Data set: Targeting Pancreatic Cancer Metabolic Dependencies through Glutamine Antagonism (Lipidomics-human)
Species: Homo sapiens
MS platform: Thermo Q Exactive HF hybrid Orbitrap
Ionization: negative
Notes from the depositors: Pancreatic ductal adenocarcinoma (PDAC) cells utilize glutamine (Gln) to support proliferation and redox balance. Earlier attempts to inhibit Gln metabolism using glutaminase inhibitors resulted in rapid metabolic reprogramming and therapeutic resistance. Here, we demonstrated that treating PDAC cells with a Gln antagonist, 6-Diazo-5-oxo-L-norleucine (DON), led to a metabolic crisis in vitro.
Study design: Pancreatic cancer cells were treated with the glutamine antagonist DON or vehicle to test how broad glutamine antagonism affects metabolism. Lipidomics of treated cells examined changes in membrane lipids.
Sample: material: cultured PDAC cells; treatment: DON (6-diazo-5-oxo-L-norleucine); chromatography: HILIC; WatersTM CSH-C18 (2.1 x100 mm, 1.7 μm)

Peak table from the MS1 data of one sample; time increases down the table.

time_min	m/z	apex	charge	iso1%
14.02	252.8917	3.0e4	-	-
14.02	74.9927	2.1e4	-	-
14.05	262.9067	5.6e4	-	-
14.05	114.9366	5.2e4	-	-
14.05	296.8822	3.6e4	-	-
14.07	256.8898	1.0e5	1	3
14.07	121.5147	2.2e4	-	-
14.07	228.9310	2.1e4	-	-
14.09	190.9181	7.3e4	-	-
14.09	204.9311	1.9e4	-	-
14.12	90.9544	5.1e4	-	-
14.12	154.0612	3.8e4	-	-
14.14	96.9681	9.0e4	-	-
14.14	122.9663	2.7e4	-	-
14.16	107.9328	5.2e4	-	-
14.16	121.5163	2.1e4	-	-
14.16	121.4739	2.0e4	-	-
14.18	78.9579	5.9e4	-	-
14.18	179.0554	2.9e4	-	-
14.21	94.9913	4.6e4	-	-
14.21	154.0611	2.8e4	-	-
14.23	112.9845	2.7e4	-	-
14.26	90.9860	5.0e4	-	-
14.28	96.9761	1.0e5	-	-
14.28	313.9301	2.7e4	-	-
14.30	90.9544	5.0e4	-	-
14.33	150.9376	2.1e4	-	-
14.35	121.5144	2.3e4	-	-
14.35	173.9568	1.9e4	-	-
14.37	94.9914	5.2e4	-	-
14.37	121.5134	2.2e4	-	-
14.37	121.4690	2.1e4	-	-
14.40	94.9965	5.9e4	-	-
14.42	96.9765	5.7e4	-	-
14.42	96.9421	5.2e4	-	-
14.42	121.4703	2.3e4	-	-
14.44	305.5695	5.0e4	-	-
14.44	114.9364	4.6e4	-	-
14.44	275.0878	2.9e4	-	-
14.44	170.9960	2.1e4	-	-
14.44	649.0903	1.9e4	1	31
14.47	406.9014	3.1e4	1	27
14.47	633.1247	2.9e4	1	35
14.49	164.9385	6.1e4	-	-
14.49	90.9545	5.2e4	-	-
14.49	673.0565	3.7e4	1	30
14.49	96.9260	2.1e4	-	-
14.54	128.0339	3.3e4	-	-
14.54	121.0282	2.3e4	-	-
14.54	121.4711	2.2e4	-	-
14.54	121.5149	2.1e4	-	-
14.56	261.0722	6.9e4	1	8
14.56	247.0563	3.5e4	-	-
14.56	158.9331	2.3e4	-	-
14.58	229.0456	2.9e4	-	-
14.61	90.9549	4.7e4	-	-
14.61	165.0188	3.0e4	-	-
14.63	94.9632	6.8e4	-	-
14.65	192.9098	1.1e5	-	-
14.65	272.8824	9.3e4	1	18
14.65	78.9579	7.0e4	-	-
14.65	288.9488	4.0e4	-	-
14.65	158.9336	3.4e4	-	-
14.68	200.9854	3.0e4	-	-
14.70	191.0187	8.9e4	-	-
14.70	270.9242	3.1e4	-	-
14.70	121.5173	3.1e4	-	-
14.70	99.9243	2.6e4	-	-
14.70	348.9013	2.5e4	-	-
14.70	121.4738	2.3e4	-	-
14.70	330.8904	2.1e4	-	-
14.72	96.9268	2.0e4	-	-
14.72	356.8869	1.9e4	-	-
14.75	472.7707	2.8e4	-	-
14.77	121.4701	8.7e4	-	-
14.77	138.9691	7.3e4	-	-
14.77	121.5151	6.3e4	-	-
14.77	77.7330	4.1e4	-	-
14.77	176.9328	4.0e4	-	-
14.77	114.9366	2.7e4	-	-
14.77	466.7541	2.4e4	-	-
14.77	91.0050	2.3e4	-	-
14.77	232.8823	2.1e4	-	-
14.77	156.9253	2.0e4	-	-
14.80	121.5133	9.0e4	-	-
14.80	98.9721	7.7e4	-	-
14.80	77.7664	6.6e4	-	-
14.80	77.7439	5.9e4	-	-
14.80	98.9371	5.2e4	-	-
14.80	332.8362	5.1e4	-	-
14.80	77.7769	5.1e4	-	-
14.80	485.9641	4.7e4	-	-
14.80	121.4478	3.5e4	-	-
14.80	116.0706	3.5e4	-	-
14.80	452.7850	3.4e4	-	-
14.80	260.8385	3.3e4	-	-
14.80	175.9353	3.1e4	-	-
14.80	174.9777	3.0e4	-	-
14.80	157.1227	2.5e4	-	-
14.80	174.8955	2.4e4	-	-
14.80	196.9730	2.4e4	-	-
14.80	195.9302	2.2e4	-	-
14.80	485.7893	2.1e4	-	-
14.80	176.8826	2.1e4	-	-
14.82	336.8578	1.1e5	-	-
14.82	98.9366	8.3e4	-	-
14.82	96.7327	7.6e4	-	-
14.82	97.1857	7.2e4	-	-
14.82	254.8933	7.1e4	-	-
14.82	94.9626	6.9e4	-	-
14.82	121.4920	6.5e4	-	-
14.82	77.7442	5.9e4	-	-
14.82	90.9861	5.1e4	-	-
14.82	77.7767	5.0e4	-	-
14.82	456.8066	3.5e4	-	-
14.82	276.8410	2.9e4	-	-
14.82	77.7665	2.8e4	-	-
14.82	174.9790	2.7e4	-	-
14.82	196.8720	2.7e4	-	-
14.82	97.1677	2.3e4	-	-
14.82	176.9316	2.3e4	-	-
14.82	314.8758	2.3e4	-	-
14.82	77.7728	2.3e4	-	-
14.82	474.7554	2.2e4	-	-
14.82	157.1217	2.2e4	-	-
14.82	195.5739	2.1e4	-	-
14.82	194.2823	2.0e4	-	-
14.82	356.8038	2.0e4	-	-
14.82	77.7697	2.0e4	-	-
14.82	338.8539	2.0e4	-	-
14.84	195.9260	1.2e5	-	-
14.84	176.9155	1.1e5	-	-
14.84	121.4679	9.6e4	-	-
14.84	121.5125	9.5e4	-	-
14.84	77.7658	6.4e4	-	-
14.84	121.5353	4.9e4	-	-
14.84	121.4463	4.5e4	-	-
14.84	77.7313	3.7e4	-	-
14.84	197.8839	3.2e4	-	-
14.84	174.8942	3.1e4	-	-
14.84	570.7377	3.1e4	-	-
14.84	409.7877	2.7e4	-	-
14.84	77.7198	2.5e4	-	-
14.84	178.8804	2.4e4	-	-
14.84	77.7541	2.3e4	-	-
14.84	176.8837	2.2e4	-	-
14.84	196.9716	2.2e4	-	-
14.84	154.9119	2.0e4	-	-
14.84	174.0112	1.9e4	-	-
14.86	138.9696	9.8e4	-	-
14.86	179.8816	7.3e4	-	-
14.86	77.7424	6.1e4	-	-
14.86	121.5108	6.0e4	-	-
14.86	218.9041	5.6e4	-	-
14.86	121.4897	5.4e4	-	-
14.86	77.7641	5.2e4	-	-
14.86	121.4659	4.1e4	-	-
14.86	121.5328	4.1e4	-	-
14.86	485.9556	3.7e4	-	-
14.86	77.7300	3.1e4	-	-
14.86	121.4437	2.6e4	-	-
14.86	354.8074	2.6e4	-	-
14.86	121.4872	2.1e4	-	-
14.86	77.7706	2.1e4	-	-
14.88	352.8227	6.4e4	-	-
14.88	94.9960	5.8e4	-	-
14.88	175.9364	4.0e4	-	-
14.88	374.8041	3.4e4	-	-
14.88	77.7317	3.0e4	-	-
14.88	143.9148	2.3e4	-	-
14.88	77.7778	2.1e4	-	-
14.88	134.9147	2.1e4	-	-
14.88	121.5010	1.9e4	-	-
14.88	390.7694	1.9e4	-	-
14.91	254.8554	1.1e5	-	-
14.91	77.7418	4.9e4	-	-
14.91	238.8903	3.7e4	-	-
14.91	99.9244	3.2e4	-	-
14.91	121.5340	3.2e4	-	-
14.91	143.9139	2.6e4	-	-
14.91	488.7356	2.6e4	-	-
14.91	368.7874	2.6e4	-	-
14.91	218.9432	2.4e4	-	-
14.91	118.9168	2.2e4	-	-
14.93	288.8309	3.0e4	-	-
14.93	290.9667	2.3e4	-	-
14.93	121.4467	2.3e4	-	-
14.93	77.7765	2.2e4	-	-
14.93	112.0504	1.9e4	-	-
14.95	94.9916	7.0e4	-	-
14.95	270.9246	3.0e4	-	-
14.95	348.9011	2.3e4	-	-
14.95	294.8477	2.2e4	-	-
14.95	214.9679	2.2e4	-	-
14.95	118.9173	2.2e4	-	-
14.95	121.0282	2.1e4	-	-
14.97	111.0075	1.2e5	-	-
14.97	90.9856	5.7e4	-	-
14.97	253.9131	2.7e4	-	-
14.97	254.9900	2.3e4	-	-
